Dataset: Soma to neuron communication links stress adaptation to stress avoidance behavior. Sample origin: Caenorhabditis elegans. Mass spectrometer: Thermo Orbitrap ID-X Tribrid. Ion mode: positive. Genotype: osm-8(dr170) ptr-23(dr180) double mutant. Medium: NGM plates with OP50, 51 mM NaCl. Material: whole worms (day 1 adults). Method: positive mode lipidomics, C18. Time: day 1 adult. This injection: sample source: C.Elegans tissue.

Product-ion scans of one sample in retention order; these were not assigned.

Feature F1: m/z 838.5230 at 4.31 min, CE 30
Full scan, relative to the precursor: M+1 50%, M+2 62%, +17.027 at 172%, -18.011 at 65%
mass/charge:
184.0732 185.0757 655.4409 838.5283
RA:
100 4 6 4

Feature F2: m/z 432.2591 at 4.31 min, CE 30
mass/charge:
51.9052 88.1120 119.0857 123.1179 151.8683 188.1354 201.7840 237.8453
RA:
29 100 36 29 25 26 26 30

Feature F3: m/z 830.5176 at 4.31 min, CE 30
mass/charge:
184.0731 185.0771
RA:
100 4

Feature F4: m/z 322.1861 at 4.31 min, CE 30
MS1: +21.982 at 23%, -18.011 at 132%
mass/charge:
54.9493 123.0799 250.9944 277.3434
RA:
71 100 80 83

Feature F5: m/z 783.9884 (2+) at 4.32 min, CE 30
mass/charge:
166.1592 184.0730 185.0766 202.1069 216.1233 217.1247 284.1855 285.1821 298.2008 299.2045 313.2739 407.1283 675.9249 676.4266 766.5068 783.9915
RA:
2 100 3 3 10 3 2 3 2 2 2 2 4 5 3 3

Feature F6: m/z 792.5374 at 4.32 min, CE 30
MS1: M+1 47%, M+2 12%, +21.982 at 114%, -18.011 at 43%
mass/charge:
86.0960 184.0731 792.5280
RA:
4 100 2

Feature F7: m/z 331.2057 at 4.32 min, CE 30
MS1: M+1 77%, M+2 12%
mass/charge:
59.0603 119.0858 145.1020 169.0857 197.1311 200.2139 313.1966 331.2052
RA:
9 18 7 9 10 7 10 100

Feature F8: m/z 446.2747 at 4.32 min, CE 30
mass/charge:
60.6202 65.1081 88.1120 102.1279 116.4578 185.0348 215.3388 220.2827
RA:
31 37 100 59 39 36 41 34

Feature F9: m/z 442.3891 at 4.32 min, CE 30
mass/charge:
59.0605 85.0288 88.1122 231.1688 266.7149 381.3274
RA:
48 72 100 43 48 44

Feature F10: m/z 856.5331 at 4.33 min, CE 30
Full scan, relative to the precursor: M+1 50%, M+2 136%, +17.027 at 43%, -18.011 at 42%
mass/charge:
124.9994 184.0732 185.0768
RA:
2 100 4

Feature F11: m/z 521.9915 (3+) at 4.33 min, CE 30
mass/charge:
171.0690 184.1337 195.9853 202.1077 216.1232 238.9772 284.6837 285.1827 298.2039 391.7454 392.2463 450.2869 450.6210 450.9489 485.2832 521.9938 631.6716
RA:
22 31 25 49 100 24 70 49 26 51 26 29 45 42 34 31 26

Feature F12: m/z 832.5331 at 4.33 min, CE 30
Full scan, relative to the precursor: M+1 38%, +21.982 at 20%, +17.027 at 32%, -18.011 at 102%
mass/charge:
124.9999 184.0732 185.0763 832.5409
RA:
2 100 7 3

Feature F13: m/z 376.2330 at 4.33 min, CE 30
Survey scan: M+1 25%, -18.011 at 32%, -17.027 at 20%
mass/charge:
97.0648 99.0439 101.0595 113.0588 167.9164 184.0756
RA:
74 100 70 72 68 67

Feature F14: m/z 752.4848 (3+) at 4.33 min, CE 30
mass/charge:
166.1592 184.0733 202.1073 216.1230 284.1867 285.1818 298.2018 312.7150 313.2160 341.2433 432.7834 454.3058 485.2838 567.3668 681.1046 752.4851 768.4638 824.5251
RA:
7 100 19 24 6 11 5 13 5 5 5 5 8 6 5 68 7 5

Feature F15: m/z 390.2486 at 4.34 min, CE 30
mass/charge:
53.9771 70.0005 88.1119 149.0236 169.0865 176.8068 184.0736 224.7600
RA:
30 34 55 100 39 30 79 36

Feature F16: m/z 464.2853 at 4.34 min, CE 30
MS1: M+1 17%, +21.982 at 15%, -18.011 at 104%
mass/charge:
88.1122 195.2507 209.1893 289.7305
RA:
99 76 76 100

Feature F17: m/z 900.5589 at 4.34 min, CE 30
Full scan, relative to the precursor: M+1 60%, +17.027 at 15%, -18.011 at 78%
mass/charge:
184.0732 185.0770 717.4741
RA:
100 4 3

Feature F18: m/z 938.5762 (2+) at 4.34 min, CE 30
mass/charge:
162.2661 184.0730 202.1082 216.1239 246.1342 261.0801 285.1798 298.2013 317.5034 527.9070 938.5742
RA:
17 100 30 29 28 15 17 29 14 14 96

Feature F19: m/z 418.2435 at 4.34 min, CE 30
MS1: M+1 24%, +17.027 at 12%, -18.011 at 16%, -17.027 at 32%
mass/charge:
88.1122 181.1258 184.0087 184.0749
RA:
100 44 48 53

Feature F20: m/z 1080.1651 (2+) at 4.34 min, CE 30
mass/charge:
166.1594 184.0733 184.1694 202.1075 216.1233 284.1838 285.1829 298.2004 367.2595 385.2702 485.2766 568.3615 628.0009 668.4415 689.9268 1030.6084 1578.9362 1780.7565
RA:
60 23 87 34 100 29 31 26 32 27 24 25 21 21 25 23 26 21

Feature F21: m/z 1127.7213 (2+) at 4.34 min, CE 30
mass/charge:
166.1590 202.1077 216.1233 284.1859 285.1813 298.2002 341.2424 367.2593 423.3216 485.2842 581.3810 624.4193 706.4991 864.5640 1021.1611 1127.7284 1129.2241 1548.9440
RA:
41 33 39 20 25 34 20 13 24 15 13 20 17 12 13 100 14 14

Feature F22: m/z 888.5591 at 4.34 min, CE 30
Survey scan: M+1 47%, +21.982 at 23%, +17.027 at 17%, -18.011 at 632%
mass/charge:
124.9997 184.0732 185.0774 705.4705
RA:
2 100 5 4

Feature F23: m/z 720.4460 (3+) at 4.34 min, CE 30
mass/charge:
184.0732 184.1699 185.0755 186.0762 202.1078 216.1235 254.3603 284.1850 287.3054 325.7225 464.2589 476.3157 533.3349 658.9435 720.4514 868.5793 1386.5200 1445.9810
RA:
100 11 7 5 12 20 6 10 5 6 5 9 7 7 52 6 6 7

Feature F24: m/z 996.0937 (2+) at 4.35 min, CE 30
mass/charge:
166.1592 184.0739 202.1078 216.1230 284.1854 285.1804 298.2013 499.3034 746.9410 747.4395 787.9839 888.5367 889.0378 996.0925 1126.6252 1410.8281 1692.9774 1693.9645
RA:
18 11 16 100 12 22 27 19 9 9 9 11 13 81 9 9 12 13

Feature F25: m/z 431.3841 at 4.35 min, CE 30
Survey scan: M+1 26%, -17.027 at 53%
mass/charge:
59.0602 60.9427 88.1124
RA:
100 63 80

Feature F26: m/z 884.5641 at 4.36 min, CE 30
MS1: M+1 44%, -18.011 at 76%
mass/charge:
125.0003 184.0732 185.0773 701.4793 884.5605
RA:
3 100 2 3 4

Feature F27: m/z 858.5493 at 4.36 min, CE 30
mass/charge:
124.9997 184.0732 185.0761
RA:
2 100 4

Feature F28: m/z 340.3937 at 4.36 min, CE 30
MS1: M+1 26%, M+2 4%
mass/charge:
51.1202 58.6412 113.3763 167.5962 185.5465 340.3937
RA:
3 3 3 2 3 100

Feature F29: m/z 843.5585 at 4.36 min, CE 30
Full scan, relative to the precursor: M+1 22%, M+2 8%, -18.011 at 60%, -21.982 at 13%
mass/charge:
124.9999 184.0732 185.0768 843.5466
RA:
2 100 8 3

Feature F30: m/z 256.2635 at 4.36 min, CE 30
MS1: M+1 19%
mass/charge:
58.5370 91.3971 111.0803 124.4868 256.2637
RA:
8 8 8 7 100

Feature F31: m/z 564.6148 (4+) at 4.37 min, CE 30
mass/charge:
173.0812 202.1076 207.3018 216.1243 284.6828 312.7164 313.2169 353.7512 392.2941 502.8144 511.0818 511.3319 564.6196 790.9799 910.6287 1264.3591 1517.2563 1905.0585
RA:
30 58 35 36 47 83 38 36 32 29 57 31 100 27 29 27 31 32

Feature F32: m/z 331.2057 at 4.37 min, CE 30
mass/charge:
90.3763 109.0640 126.8048 137.0970 164.3518 287.6396
RA:
100 91 71 98 88 85

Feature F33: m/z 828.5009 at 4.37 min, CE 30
mass/charge:
184.0732 185.0771
RA:
100 3

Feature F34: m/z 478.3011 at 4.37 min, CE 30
mass/charge:
85.0465 88.1119 97.0644 99.0437 222.9320 260.7996 270.1386 409.8281 446.9630
RA:
43 100 70 56 43 55 49 57 44

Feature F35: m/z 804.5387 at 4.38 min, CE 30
mass/charge:
86.0963 125.0001 184.0731 185.0769
RA:
4 2 100 4

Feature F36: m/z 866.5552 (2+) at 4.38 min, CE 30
mass/charge:
184.0732 185.0769 683.4673 807.4633 866.5536
RA:
100 3 6 5 15

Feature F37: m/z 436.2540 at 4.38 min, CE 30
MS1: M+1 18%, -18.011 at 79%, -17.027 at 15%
mass/charge:
59.0602 97.0645 101.0594 141.0945 149.0241 155.9564 302.9804 402.6546
RA:
74 70 90 71 100 65 68 80

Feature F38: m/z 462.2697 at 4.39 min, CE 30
mass/charge:
59.0606 88.1121 97.0650 99.0444 102.1273 169.0880 267.9793 319.1062
RA:
73 100 65 78 59 58 57 52

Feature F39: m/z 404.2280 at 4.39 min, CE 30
mass/charge:
88.1118 162.9345 296.9496
RA:
100 77 76

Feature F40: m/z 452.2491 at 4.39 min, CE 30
mass/charge:
60.9530 88.1118 89.0597 105.8805 133.0860 239.1496
RA:
36 45 92 45 100 81

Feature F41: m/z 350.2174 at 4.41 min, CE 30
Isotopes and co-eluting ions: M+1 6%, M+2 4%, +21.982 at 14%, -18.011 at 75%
mass/charge:
53.6549 125.3161 264.8111 316.0958
RA:
94 98 99 100

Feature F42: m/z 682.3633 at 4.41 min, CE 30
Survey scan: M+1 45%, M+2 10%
mass/charge:
144.8420 184.0729 286.8095 302.8779
RA:
18 100 17 15

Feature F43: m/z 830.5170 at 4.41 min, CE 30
mass/charge:
184.0732 185.0768
RA:
100 2

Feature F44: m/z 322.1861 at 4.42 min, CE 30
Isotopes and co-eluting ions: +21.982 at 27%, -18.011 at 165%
mass/charge:
55.0712 72.7511
RA:
89 100

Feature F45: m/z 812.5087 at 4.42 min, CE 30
mass/charge:
86.0963 184.0732 185.0773
RA:
3 100 2

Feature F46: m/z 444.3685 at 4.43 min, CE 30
mass/charge:
59.0604 88.1119 157.0503 372.9259
RA:
90 100 58 44

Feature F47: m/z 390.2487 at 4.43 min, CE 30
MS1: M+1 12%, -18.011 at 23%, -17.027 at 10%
mass/charge:
88.1119 97.0657 123.0813 132.8677 149.0234 184.0733
RA:
48 24 33 25 100 53

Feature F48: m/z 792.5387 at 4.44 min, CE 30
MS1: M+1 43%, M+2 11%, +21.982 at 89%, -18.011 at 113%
mass/charge:
86.0965 184.0732
RA:
2 100

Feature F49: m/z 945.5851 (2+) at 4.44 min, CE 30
mass/charge:
166.1598 184.0739 202.1085 216.1233 260.1493 285.1822 298.2019 413.7574 499.2999 581.3809 737.9755 738.4836 838.5250 945.5832 1309.7898 1310.7793 1592.9696 1593.9899
RA:
26 37 27 100 28 20 33 14 16 14 23 16 17 86 17 16 14 14

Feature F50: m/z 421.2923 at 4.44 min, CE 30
mass/charge:
59.0603 123.0802 189.9721 253.1614 277.9432 309.1656 421.2943
RA:
73 22 22 23 22 35 100

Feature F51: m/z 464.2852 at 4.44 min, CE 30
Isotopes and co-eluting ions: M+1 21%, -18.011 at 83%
mass/charge:
54.0103 88.1122 102.1270 113.0604 161.0159 407.0600
RA:
55 100 89 68 66 60

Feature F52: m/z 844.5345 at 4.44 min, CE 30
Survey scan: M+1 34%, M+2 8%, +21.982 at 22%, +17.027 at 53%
mass/charge:
184.0732 185.0762 661.4453
RA:
100 5 3

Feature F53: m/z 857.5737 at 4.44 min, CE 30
mass/charge:
124.9998 184.0732 185.0766
RA:
3 100 9

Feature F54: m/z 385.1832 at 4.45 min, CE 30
mass/charge:
59.0603 83.9991 88.1119 97.0645 109.0646 123.0419 262.1649
RA:
90 67 97 100 78 86 72

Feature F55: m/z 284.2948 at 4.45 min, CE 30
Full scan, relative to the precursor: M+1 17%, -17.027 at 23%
mass/charge:
65.8011 71.3722 73.1549 101.7778 124.8285 148.6938 209.0481 284.2952
RA:
10 10 11 11 12 14 11 100

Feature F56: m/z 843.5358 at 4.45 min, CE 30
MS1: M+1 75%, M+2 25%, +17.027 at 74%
mass/charge:
124.9998 184.0732 185.0765
RA:
2 100 10

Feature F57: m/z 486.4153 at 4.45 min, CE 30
mass/charge:
59.0604 88.1118 175.8534 379.2802
RA:
35 100 33 38

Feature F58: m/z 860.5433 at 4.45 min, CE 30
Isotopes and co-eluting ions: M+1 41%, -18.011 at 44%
mass/charge:
124.9999 184.0732 185.0768
RA:
2 100 3

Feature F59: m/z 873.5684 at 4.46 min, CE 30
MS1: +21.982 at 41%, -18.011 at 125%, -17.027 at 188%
mass/charge:
184.0732 185.0767 691.4514 786.4890
RA:
100 5 3 14

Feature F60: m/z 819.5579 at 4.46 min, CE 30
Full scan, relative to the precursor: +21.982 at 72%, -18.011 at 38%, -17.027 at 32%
mass/charge:
86.0964 184.0732 185.0764
RA:
4 100 11

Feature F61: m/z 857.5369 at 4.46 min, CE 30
mass/charge:
124.9995 184.0732 185.0765
RA:
2 100 9

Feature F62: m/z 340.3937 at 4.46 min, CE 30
mass/charge:
123.0801 196.8015 333.1441 340.3941
RA:
13 11 10 100

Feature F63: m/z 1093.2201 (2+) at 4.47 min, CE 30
mass/charge:
166.1589 184.1694 202.1068 285.1798 302.1949 385.2683 467.3495 668.4460 760.0028 801.0292 901.5811 942.6210 1093.2188 1434.9083 1718.0648 1719.0927 2001.2583 2002.2551
RA:
9 9 9 5 8 15 6 8 6 6 9 6 100 6 7 8 6 8

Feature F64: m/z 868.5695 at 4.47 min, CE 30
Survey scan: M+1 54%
mass/charge:
124.9998 184.0732 185.0761 868.5609
RA:
2 100 5 7

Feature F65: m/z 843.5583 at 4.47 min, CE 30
mass/charge:
184.0732 185.0767 843.5539
RA:
100 9 3

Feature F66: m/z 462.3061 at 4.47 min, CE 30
mass/charge:
53.9551 55.0246 88.1121 123.0811 212.2521 306.2840 375.8104
RA:
62 65 100 79 62 68 64

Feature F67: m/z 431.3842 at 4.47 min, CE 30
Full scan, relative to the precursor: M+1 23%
mass/charge:
59.0603 62.8810 69.8585 88.1121 143.7086 155.7307 236.4693 382.9497
RA:
61 41 34 100 32 39 35 36

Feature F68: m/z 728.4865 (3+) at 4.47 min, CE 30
mass/charge:
166.1592 184.0732 185.0768 202.1078 284.1870 285.1829 476.3179 485.2856 517.3573 617.9070 618.4115 628.4190 728.4860 768.4611 868.5542 1001.1339 1001.6404 1151.7341
RA:
3 100 5 6 4 3 6 4 5 5 3 4 18 3 4 8 4 5

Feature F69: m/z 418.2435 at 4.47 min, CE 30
mass/charge:
51.9137 59.0600 72.4334 77.5278 79.3435 84.2770 88.1121 165.7854 207.3617
RA:
51 52 47 49 52 47 100 57 55

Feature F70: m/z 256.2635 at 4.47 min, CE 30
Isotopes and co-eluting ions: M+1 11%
mass/charge:
57.4254 96.6799 106.5014 111.0441 256.2636
RA:
10 10 11 17 100

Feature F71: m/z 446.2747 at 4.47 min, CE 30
mass/charge:
59.0606 88.1121 102.1283 175.1840
RA:
37 100 38 31

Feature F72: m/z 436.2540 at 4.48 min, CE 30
mass/charge:
58.8936 87.9272 97.0649 149.0233 167.8584 370.4477
RA:
55 39 51 100 50 61

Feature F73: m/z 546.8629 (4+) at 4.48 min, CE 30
mass/charge:
202.1067 275.8312 334.7261 335.2311 388.8291 476.3171 507.0036 546.8624 667.7637 668.4445 717.9565 1440.1448
RA:
48 25 67 25 24 54 43 100 38 40 37 28

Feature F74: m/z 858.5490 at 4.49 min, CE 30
mass/charge:
125.0000 184.0731 185.0764 587.3706 675.4604
RA:
2 100 4 3 4
